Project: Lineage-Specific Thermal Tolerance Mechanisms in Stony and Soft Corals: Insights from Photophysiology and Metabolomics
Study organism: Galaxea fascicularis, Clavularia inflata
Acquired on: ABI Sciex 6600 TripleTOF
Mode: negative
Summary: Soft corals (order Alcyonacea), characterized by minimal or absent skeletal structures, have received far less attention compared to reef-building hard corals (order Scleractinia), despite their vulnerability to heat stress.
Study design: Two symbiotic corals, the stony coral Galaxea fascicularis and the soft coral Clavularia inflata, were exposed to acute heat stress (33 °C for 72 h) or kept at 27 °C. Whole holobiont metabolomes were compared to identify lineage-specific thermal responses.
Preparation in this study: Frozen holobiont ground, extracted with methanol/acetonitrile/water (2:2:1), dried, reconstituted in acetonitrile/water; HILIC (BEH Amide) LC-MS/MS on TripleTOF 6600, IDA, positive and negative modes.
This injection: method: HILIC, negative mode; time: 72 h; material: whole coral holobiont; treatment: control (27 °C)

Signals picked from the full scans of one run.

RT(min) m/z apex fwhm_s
1.38 868.579 1.1e5 7
1.38 750.549 7.2e4 9
1.41 854.563 6.4e4 8
1.45 629.316 1.3e5 8
1.45 627.300 9.9e4 8
1.47 951.571 4.4e4 15
1.48 566.342 8.2e4 11
1.48 248.060 6.1e4 22
1.48 696.507 6.0e4 11
1.49 307.191 5.2e4 14
1.51 503.324 1.4e5 11
1.51 935.575 4.3e4 19
1.54 571.311 1.5e5 8
1.54 574.285 5.6e4 10
1.55 615.301 2.7e5 7
1.55 613.286 2.0e5 7
1.56 511.290 1.4e5 9
1.56 547.262 1.2e5 9
1.56 545.252 7.1e4 9
1.56 365.269 7.0e4 6
1.58 274.057 1.5e5 15
1.59 399.141 4.8e5 21
1.59 475.294 2.0e5 12
1.59 538.313 5.0e4 13
1.60 588.203 6.7e4 24
1.67 216.087 1.1e5 22
1.67 722.513 8.3e4 14
1.68 333.207 9.0e4 10
1.72 552.329 5.5e4 17
1.73 169.088 6.4e4 6
1.76 390.155 4.2e4 5
1.77 509.275 1.5e5 9
1.77 569.295 1.2e5 9
1.78 810.646 1.7e5 7
1.78 914.657 1.4e5 7
1.78 369.130 8.8e4 22
1.78 808.629 7.0e4 7
1.78 846.619 6.5e4 7
1.78 912.639 6.1e4 7
1.78 873.641 5.8e4 7
1.78 315.196 4.2e4 3
1.80 385.125 1.2e5 40
1.80 524.291 6.0e4 9
1.80 796.629 5.7e4 7
1.80 900.639 5.3e4 8
1.80 556.285 5.2e4 13
1.81 224.033 1.3e5 12
1.81 221.066 5.3e4 10
1.82 161.045 1.7e5 11
1.82 782.613 6.1e4 7
1.82 886.625 6.0e4 7
1.83 292.068 4.8e5 11
1.84 103.004 1.5e5 26
1.84 188.056 8.7e4 13
1.86 870.585 7.7e4 7
1.87 868.571 5.5e4 7
1.87 812.555 5.1e4 7
1.88 335.223 2.2e5 3
1.88 830.566 5.6e4 8
1.90 726.550 4.6e4 6
1.91 826.592 7.8e4 10
1.91 824.579 5.8e4 7
1.93 333.206 1.1e5 5
1.93 619.371 9.0e4 8
1.93 712.535 5.9e4 6
1.95 505.339 7.6e4 7
1.95 381.264 5.0e4 9
1.99 464.312 5.8e4 43
2.00 591.341 1.1e5 9
2.00 279.065 5.0e4 25
2.01 477.308 4.2e4 10
2.08 172.007 1.3e5 9
2.08 345.022 4.4e4 8
2.09 1069.556 6.5e4 8
2.19 657.247 7.5e4 6
2.19 684.266 4.2e4 6
2.20 621.271 5.5e4 7
2.21 957.557 4.3e4 5
2.23 930.609 9.0e4 4
2.23 218.067 6.2e4 7
2.26 750.545 6.6e5 5
2.26 748.529 3.4e5 5
2.26 778.574 5.6e4 7
2.26 882.655 4.1e4 6
2.27 746.512 6.1e4 5
2.27 621.386 4.8e4 5
2.28 854.625 3.1e5 6
2.28 852.610 2.0e5 6
2.28 850.595 8.4e4 5
2.28 857.612 5.0e4 8
2.29 722.513 1.2e6 4
2.29 720.497 4.1e5 4
2.29 274.093 1.2e5 14
2.29 864.575 7.3e4 5
2.30 826.594 7.4e5 5
2.30 824.581 5.1e5 5
2.30 752.556 2.2e5 6
2.30 858.609 1.3e5 5
2.30 829.585 1.2e5 3
2.30 866.587 5.3e4 6
2.30 868.604 5.0e4 6
2.31 840.573 5.0e4 3
2.32 657.496 4.6e4 19
2.33 832.595 5.4e4 4
2.33 800.573 5.0e4 3
2.34 814.556 6.6e4 4
2.34 798.562 5.8e4 4
2.35 812.545 1.0e5 3
2.35 804.608 9.0e4 4
2.35 802.591 7.1e4 3
2.35 818.587 5.7e4 4
2.35 816.572 5.4e4 4
2.38 790.561 5.1e4 4
2.43 860.601 5.6e4 4
2.45 168.033 1.3e5 8
2.45 832.572 1.1e5 4
2.47 1015.564 5.1e4 9
2.48 1018.582 1.0e5 9
2.49 1019.562 1.8e5 4
2.49 535.303 4.8e4 3
2.52 322.100 6.0e4 5
2.52 1005.536 5.3e4 4
2.52 282.122 4.1e4 4
2.53 993.536 2.9e6 5
2.53 991.526 9.0e5 5
2.53 957.558 1.5e5 8
2.53 955.543 5.8e4 8
2.54 1017.580 1.6e5 10
2.56 555.284 9.7e5 6
2.56 965.505 4.1e5 5
2.56 931.543 1.0e5 6
2.56 975.570 4.9e4 4
2.56 770.188 4.4e4 4
2.57 967.521 2.7e6 4
2.59 945.533 5.5e5 4
2.59 943.517 3.2e5 4
2.59 951.579 1.5e5 4
2.60 134.048 9.4e5 7
2.60 941.503 1.8e5 4
2.60 279.039 4.1e4 6
2.61 643.161 4.3e6 3
2.61 923.549 1.6e5 4
2.61 667.204 1.2e5 4
2.61 921.529 8.4e4 5
2.61 607.183 4.8e4 3
2.61 742.237 4.6e4 3
2.62 925.560 1.7e5 4
2.62 919.517 9.2e4 4
2.64 897.534 9.3e4 4
2.64 527.252 7.9e4 4
2.66 1025.522 5.0e4 4
2.67 287.125 5.3e4 3
2.69 657.139 4.6e4 3
2.72 555.284 7.8e5 3
2.81 678.414 1.0e5 4
2.85 130.889 9.9e4 19
2.85 128.892 8.2e4 19
2.85 242.067 4.9e4 6
2.93 596.337 1.2e6 4
2.93 620.381 5.7e4 6
2.95 546.344 9.2e4 5
2.95 671.514 5.7e4 4
2.98 657.500 6.2e5 6
2.98 913.582 1.7e5 4
2.98 204.051 1.3e5 3
2.98 570.320 7.9e4 4
2.98 911.566 4.6e4 4
2.99 558.236 6.5e4 5
3.00 464.315 2.3e6 4
3.00 929.637 5.1e4 3
3.00 1019.496 5.0e4 3
3.00 1017.496 4.5e4 3
3.00 1045.525 4.2e4 3
3.01 901.606 6.3e4 3
3.01 337.140 4.7e4 3
3.02 462.299 4.6e5 4
3.02 610.409 7.3e4 4
3.02 450.298 6.1e4 4
3.04 548.380 9.3e4 3
3.05 518.278 5.9e4 4
3.05 594.271 4.3e4 4
3.06 436.284 3.0e6 4
3.06 873.574 8.5e4 3
3.06 959.646 4.8e4 4
3.08 582.377 6.6e5 4
3.08 508.340 5.8e4 5
3.08 277.049 4.3e4 4
3.09 596.427 8.4e4 4
3.10 273.055 7.2e4 3
3.10 580.362 6.9e4 5
3.11 195.005 6.3e4 3
3.11 107.025 4.1e4 3
3.12 673.493 2.1e5 4
3.12 641.503 2.1e5 4
3.13 568.398 2.1e6 4
3.13 554.348 1.5e6 5
3.13 494.361 1.8e5 5
3.13 1063.730 5.7e4 3
3.13 571.387 4.2e4 4
3.14 566.382 2.9e5 4
